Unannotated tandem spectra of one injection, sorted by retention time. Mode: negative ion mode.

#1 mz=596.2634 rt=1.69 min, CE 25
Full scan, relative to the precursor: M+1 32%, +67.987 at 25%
Strong (20 to 50%): 82.9178, 255.0614, 281.7241, 361.1140, 463.4761 | Very strong (over 50%): 303.2346

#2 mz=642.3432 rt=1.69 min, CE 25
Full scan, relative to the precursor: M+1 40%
Strong (20 to 50%): 118.0056, 124.0648, 217.9724, 234.7561, 285.2585, 287.9578, 582.3273 | Very strong (over 50%): 255.2334, 329.2499

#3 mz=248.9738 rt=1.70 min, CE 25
Weak (up to 5%): 116.9852, 136.9099, 136.9320, 154.9731, 164.9281, 180.9729, 198.9233, 205.1585, 214.1987, 214.2197 | Medium (5 to 20%): 180.9122, 180.9237 | Very strong (over 50%): 112.9849, 248.9740

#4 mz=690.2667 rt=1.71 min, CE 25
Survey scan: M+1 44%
Very strong (over 50%): 112.9849, 144.8795, 174.9544, 199.8564, 209.0479, 234.9465, 329.2510, 409.9392

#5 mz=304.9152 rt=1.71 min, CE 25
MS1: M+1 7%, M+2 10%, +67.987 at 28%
Weak (up to 5%): 158.9783, 213.9320, 276.9209, 304.9144 | Medium (5 to 20%): 146.9608 | Very strong (over 50%): 174.9559

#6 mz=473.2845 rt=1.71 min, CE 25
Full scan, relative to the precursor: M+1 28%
Weak (up to 5%): 75.0849, 141.0161, 169.7971, 174.9554, 232.1745 | Very strong (over 50%): 473.2846

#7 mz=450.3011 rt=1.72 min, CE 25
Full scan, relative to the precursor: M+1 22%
Weak (up to 5%): 140.0327, 149.9789, 190.0121, 301.9417 | Medium (5 to 20%): 78.9580, 224.0682, 253.2170 | Very strong (over 50%): 450.3019

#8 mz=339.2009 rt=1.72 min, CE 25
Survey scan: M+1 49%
Medium (5 to 20%): 158.9284, 217.9649, 292.9106 | Very strong (over 50%): 339.2010

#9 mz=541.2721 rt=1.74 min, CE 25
Weak (up to 5%): 162.1981, 214.1776, 474.4940, 480.3141 | Medium (5 to 20%): 174.9556, 214.1568 | Strong (20 to 50%): 473.2837 | Very strong (over 50%): 255.2338, 256.2372, 481.3146

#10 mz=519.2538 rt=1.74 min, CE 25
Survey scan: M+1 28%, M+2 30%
Strong (20 to 50%): 85.3717, 87.5921 | Very strong (over 50%): 174.9557

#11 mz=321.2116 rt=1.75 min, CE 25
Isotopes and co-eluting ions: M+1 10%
Weak (up to 5%): 92.8692, 96.9594, 146.9386, 190.9272, 214.2635, 264.8973 | Medium (5 to 20%): 146.9608, 191.9459 | Very strong (over 50%): 174.9560, 321.2113

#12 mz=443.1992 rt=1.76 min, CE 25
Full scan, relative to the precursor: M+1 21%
Strong (20 to 50%): 80.8737, 102.9563, 104.9521, 173.2177, 301.9082 | Very strong (over 50%): 174.9554, 214.1229

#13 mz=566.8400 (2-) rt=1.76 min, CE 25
Medium (5 to 20%): 89.2041, 107.8255, 226.9680, 278.9144, 294.8873, 296.8003, 304.9135, 346.9052, 391.0627, 699.9969, 987.4182 | Strong (20 to 50%): 282.2540, 506.3267, 507.3286 | Very strong (over 50%): 281.2499

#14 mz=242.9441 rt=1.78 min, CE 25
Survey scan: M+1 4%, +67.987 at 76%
Weak (up to 5%): 148.9562 | Strong (20 to 50%): 146.9608 | Very strong (over 50%): 174.9560

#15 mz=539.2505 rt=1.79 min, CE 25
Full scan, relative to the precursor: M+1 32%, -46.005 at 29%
Medium (5 to 20%): 94.1118, 250.2719, 335.1558, 480.3174, 530.7086 | Very strong (over 50%): 493.2462

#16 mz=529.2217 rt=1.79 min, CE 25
Very strong (over 50%): 87.6771, 115.7500, 128.5435, 164.7313, 293.1716

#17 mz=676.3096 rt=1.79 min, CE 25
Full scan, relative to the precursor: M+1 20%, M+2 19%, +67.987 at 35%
Strong (20 to 50%): 214.3230 | Very strong (over 50%): 112.9849

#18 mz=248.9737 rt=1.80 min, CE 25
Weak (up to 5%): 136.9094, 136.9321, 154.9737, 164.9259, 180.9731, 213.9117, 213.9351, 220.9137 | Medium (5 to 20%): 180.9118, 180.9231 | Very strong (over 50%): 112.9849, 248.9739

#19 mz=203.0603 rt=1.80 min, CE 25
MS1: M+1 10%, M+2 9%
Weak (up to 5%): 115.9201, 146.9609, 156.9984, 158.9974, 175.0650, 184.8768, 201.0447 | Medium (5 to 20%): 114.9381, 118.9656 | Strong (20 to 50%): 203.0606 | Very strong (over 50%): 161.0130

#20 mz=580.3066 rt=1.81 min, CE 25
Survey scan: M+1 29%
Medium (5 to 20%): 112.9856, 140.0111, 214.8397, 214.8604, 311.2735, 412.3281, 457.4457 | Very strong (over 50%): 355.2653

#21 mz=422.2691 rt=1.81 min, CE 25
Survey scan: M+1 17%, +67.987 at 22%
Medium (5 to 20%): 170.1017, 214.2145, 214.2348, 290.2624 | Strong (20 to 50%): 196.0382 | Very strong (over 50%): 422.2695

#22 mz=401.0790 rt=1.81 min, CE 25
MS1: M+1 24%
Medium (5 to 20%): 183.9213, 360.3133 | Strong (20 to 50%): 313.0995 | Very strong (over 50%): 112.9851, 331.1100, 357.0962

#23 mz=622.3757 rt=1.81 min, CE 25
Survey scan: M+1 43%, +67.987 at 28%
Medium (5 to 20%): 97.0480, 126.9044, 166.2140, 280.1285, 304.9131, 382.7136, 601.3503 | Strong (20 to 50%): 127.0396, 329.2516 | Very strong (over 50%): 83.0497, 159.0662, 255.2339

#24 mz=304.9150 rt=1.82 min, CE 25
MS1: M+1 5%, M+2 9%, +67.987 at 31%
Weak (up to 5%): 158.9782, 304.9153 | Medium (5 to 20%): 146.9608 | Very strong (over 50%): 174.9559

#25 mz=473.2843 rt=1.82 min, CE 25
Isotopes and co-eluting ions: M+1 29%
Weak (up to 5%): 113.0640, 138.9428, 177.8348, 317.9316 | Very strong (over 50%): 473.2846

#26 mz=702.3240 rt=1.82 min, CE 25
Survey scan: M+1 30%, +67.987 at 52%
Weak (up to 5%): 78.9951, 218.8769, 232.8348, 239.9128, 457.2185, 519.8679, 649.9697 | Medium (5 to 20%): 180.9728 | Very strong (over 50%): 112.9849

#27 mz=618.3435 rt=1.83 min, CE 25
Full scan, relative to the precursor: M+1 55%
Medium (5 to 20%): 75.9356, 78.9585, 278.9151, 449.7653 | Strong (20 to 50%): 96.9595, 96.9690, 558.3260 | Very strong (over 50%): 305.2495

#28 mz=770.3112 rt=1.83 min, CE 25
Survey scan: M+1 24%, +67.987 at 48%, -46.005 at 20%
Medium (5 to 20%): 108.0075, 174.9559, 214.2457, 248.9006 | Very strong (over 50%): 112.9850

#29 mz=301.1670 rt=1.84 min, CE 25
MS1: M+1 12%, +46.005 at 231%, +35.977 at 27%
Weak (up to 5%): 84.8694, 174.9560, 183.1949, 186.9382, 205.9015, 214.1199, 255.2332, 285.1355 | Medium (5 to 20%): 164.9269, 217.0733 | Very strong (over 50%): 301.1670

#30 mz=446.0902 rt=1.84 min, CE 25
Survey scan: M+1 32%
Weak (up to 5%): 86.9810, 88.0459 | Medium (5 to 20%): 170.1055, 174.9556, 203.0919, 242.9431, 310.8692, 373.0977, 388.0846, 402.0998, 446.0902 | Strong (20 to 50%): 357.1017 | Very strong (over 50%): 401.0926

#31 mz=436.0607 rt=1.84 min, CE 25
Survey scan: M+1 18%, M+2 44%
Weak (up to 5%): 174.9561 | Strong (20 to 50%): 436.0623 | Very strong (over 50%): 391.0634

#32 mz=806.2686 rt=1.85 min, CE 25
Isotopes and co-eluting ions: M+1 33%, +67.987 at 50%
Medium (5 to 20%): 314.3284, 339.0243, 491.2325 | Strong (20 to 50%): 242.9446 | Very strong (over 50%): 174.9558

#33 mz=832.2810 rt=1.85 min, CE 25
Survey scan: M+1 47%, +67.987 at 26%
Medium (5 to 20%): 168.8678, 463.7824, 515.4819, 773.9816 | Strong (20 to 50%): 242.9441 | Very strong (over 50%): 174.9560

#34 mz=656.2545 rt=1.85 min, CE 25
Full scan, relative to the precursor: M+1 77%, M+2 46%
Weak (up to 5%): 112.9848, 208.9368, 367.3609 | Medium (5 to 20%): 596.2880 | Very strong (over 50%): 656.2532

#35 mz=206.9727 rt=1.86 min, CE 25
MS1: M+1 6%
Medium (5 to 20%): 118.9924 | Very strong (over 50%): 162.9826, 206.9731

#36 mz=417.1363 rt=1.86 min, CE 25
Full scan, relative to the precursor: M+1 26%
Weak (up to 5%): 133.0923, 212.9318, 213.8069, 213.8291, 258.2131, 280.9204, 281.2489 | Medium (5 to 20%): 373.1462 | Very strong (over 50%): 417.1367

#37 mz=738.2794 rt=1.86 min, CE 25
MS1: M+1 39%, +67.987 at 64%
Weak (up to 5%): 188.9840, 290.7999, 325.9425, 504.6584 | Medium (5 to 20%): 242.9437, 453.9428 | Very strong (over 50%): 174.9559

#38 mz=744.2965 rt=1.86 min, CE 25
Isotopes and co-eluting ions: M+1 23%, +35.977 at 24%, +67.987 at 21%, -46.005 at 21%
Medium (5 to 20%): 129.0955, 180.9738, 445.0006, 458.4684 | Very strong (over 50%): 112.9851

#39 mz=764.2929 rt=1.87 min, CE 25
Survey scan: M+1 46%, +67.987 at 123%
Medium (5 to 20%): 87.8945, 230.0184, 242.9431, 527.0386, 537.6887 | Very strong (over 50%): 174.9561

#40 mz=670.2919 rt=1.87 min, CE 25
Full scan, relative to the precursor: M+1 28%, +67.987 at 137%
Weak (up to 5%): 159.8596, 267.0094, 575.3057 | Strong (20 to 50%): 146.9611 | Very strong (over 50%): 174.9560

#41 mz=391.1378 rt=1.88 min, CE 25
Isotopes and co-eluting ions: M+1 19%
Weak (up to 5%): 89.0230, 94.8990 | Medium (5 to 20%): 174.9561, 255.2339 | Very strong (over 50%): 391.1374

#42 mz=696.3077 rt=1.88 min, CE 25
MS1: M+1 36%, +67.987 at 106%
Medium (5 to 20%): 104.9645, 127.0299, 213.9182, 301.9465, 307.0129, 338.7766 | Strong (20 to 50%): 146.9608 | Very strong (over 50%): 174.9560

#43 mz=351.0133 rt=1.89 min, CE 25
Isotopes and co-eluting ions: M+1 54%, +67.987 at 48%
Strong (20 to 50%): 263.1220 | Very strong (over 50%): 146.9605, 214.9491, 307.0249, 333.0026, 351.0154

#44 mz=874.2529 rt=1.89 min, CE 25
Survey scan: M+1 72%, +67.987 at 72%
Medium (5 to 20%): 342.0993, 407.4282, 539.7718, 787.7889 | Strong (20 to 50%): 242.9440 | Very strong (over 50%): 174.9559

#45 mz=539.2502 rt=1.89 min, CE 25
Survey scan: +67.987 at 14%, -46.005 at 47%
Strong (20 to 50%): 119.1236, 212.9820, 214.8882, 241.0573, 282.8691 | Very strong (over 50%): 214.9082, 255.2349, 480.3111, 493.2468

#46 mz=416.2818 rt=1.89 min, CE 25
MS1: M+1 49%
Very strong (over 50%): 249.2723, 285.0781, 289.7798

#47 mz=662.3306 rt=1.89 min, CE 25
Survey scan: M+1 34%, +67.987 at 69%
Medium (5 to 20%): 166.9246, 188.8885, 191.8547, 589.0842, 616.3076 | Strong (20 to 50%): 281.2503 | Very strong (over 50%): 112.9849

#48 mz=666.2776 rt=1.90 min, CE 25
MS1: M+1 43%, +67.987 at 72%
Strong (20 to 50%): 305.2519, 312.0699, 538.2870 | Very strong (over 50%): 102.9560, 213.7526

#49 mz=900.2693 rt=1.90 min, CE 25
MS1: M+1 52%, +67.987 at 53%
Medium (5 to 20%): 75.4619, 99.7620, 121.7162, 121.7641 | Strong (20 to 50%): 317.2529 | Very strong (over 50%): 174.9561, 242.9437

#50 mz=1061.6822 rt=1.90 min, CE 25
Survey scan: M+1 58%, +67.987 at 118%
Strong (20 to 50%): 97.9120, 131.0942, 213.9922, 301.9428, 508.6535 | Very strong (over 50%): 213.9721, 255.2356, 281.2501, 480.3128, 506.3279

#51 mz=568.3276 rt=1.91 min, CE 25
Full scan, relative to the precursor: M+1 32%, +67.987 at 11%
Weak (up to 5%): 168.0431, 283.2884, 506.3307, 514.3087 | Medium (5 to 20%): 224.0702, 270.0764, 507.3305 | Strong (20 to 50%): 281.2498, 282.2530, 283.2561 | Very strong (over 50%): 255.2339, 508.3262

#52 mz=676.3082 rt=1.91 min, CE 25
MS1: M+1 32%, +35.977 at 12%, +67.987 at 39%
Weak (up to 5%): 201.1326, 325.9991, 431.4131, 528.1721, 529.3690 | Medium (5 to 20%): 180.9726, 281.2496, 562.2455 | Very strong (over 50%): 112.9849

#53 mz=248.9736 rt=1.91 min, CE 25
Weak (up to 5%): 136.9318, 180.9236, 180.9727, 214.0135 | Medium (5 to 20%): 180.9122 | Very strong (over 50%): 112.9849, 248.9741

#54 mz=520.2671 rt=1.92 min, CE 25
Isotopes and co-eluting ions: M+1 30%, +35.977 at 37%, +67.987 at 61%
Medium (5 to 20%): 112.9851, 449.1234 | Very strong (over 50%): 255.2336, 452.2797

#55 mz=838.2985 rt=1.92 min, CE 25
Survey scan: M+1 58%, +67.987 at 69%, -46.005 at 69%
Medium (5 to 20%): 76.0229, 174.9562, 180.9733, 248.9029 | Strong (20 to 50%): 248.9615 | Very strong (over 50%): 112.9848

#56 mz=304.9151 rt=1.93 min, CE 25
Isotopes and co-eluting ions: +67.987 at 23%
Weak (up to 5%): 276.9209, 304.9160 | Medium (5 to 20%): 146.9608 | Very strong (over 50%): 174.9559

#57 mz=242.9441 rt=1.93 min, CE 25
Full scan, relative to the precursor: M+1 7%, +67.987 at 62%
Weak (up to 5%): 148.9561 | Strong (20 to 50%): 146.9608 | Very strong (over 50%): 174.9559

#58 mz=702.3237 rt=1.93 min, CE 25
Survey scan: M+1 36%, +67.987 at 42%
Weak (up to 5%): 141.7809, 214.4084, 234.5125, 261.9226, 341.6157 | Medium (5 to 20%): 180.9724 | Very strong (over 50%): 112.9849

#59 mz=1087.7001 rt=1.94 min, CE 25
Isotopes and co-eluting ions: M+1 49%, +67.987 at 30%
Medium (5 to 20%): 213.8733, 224.0701, 336.0290, 566.3568 | Very strong (over 50%): 281.2482, 506.3283

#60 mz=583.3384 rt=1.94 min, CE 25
Very strong (over 50%): 216.1437

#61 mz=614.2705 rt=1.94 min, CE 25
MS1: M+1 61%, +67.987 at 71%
Medium (5 to 20%): 86.1613, 213.7141, 357.6111 | Strong (20 to 50%): 478.2949 | Very strong (over 50%): 281.2495

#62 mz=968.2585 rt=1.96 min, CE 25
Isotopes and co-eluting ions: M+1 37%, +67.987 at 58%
Strong (20 to 50%): 81.0437, 302.0671, 310.9318, 696.0906 | Very strong (over 50%): 174.9563, 242.9441

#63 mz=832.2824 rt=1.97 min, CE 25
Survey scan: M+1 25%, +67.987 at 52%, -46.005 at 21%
Weak (up to 5%): 112.9851, 200.0893, 206.0242, 310.9352, 763.2942, 768.9404 | Strong (20 to 50%): 242.9440 | Very strong (over 50%): 174.9558

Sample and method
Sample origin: Homo sapiens
MS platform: ABI Sciex 6600 TripleTOF
Genotype: circLARP2 knockout
Material: Cultured cells
Strain: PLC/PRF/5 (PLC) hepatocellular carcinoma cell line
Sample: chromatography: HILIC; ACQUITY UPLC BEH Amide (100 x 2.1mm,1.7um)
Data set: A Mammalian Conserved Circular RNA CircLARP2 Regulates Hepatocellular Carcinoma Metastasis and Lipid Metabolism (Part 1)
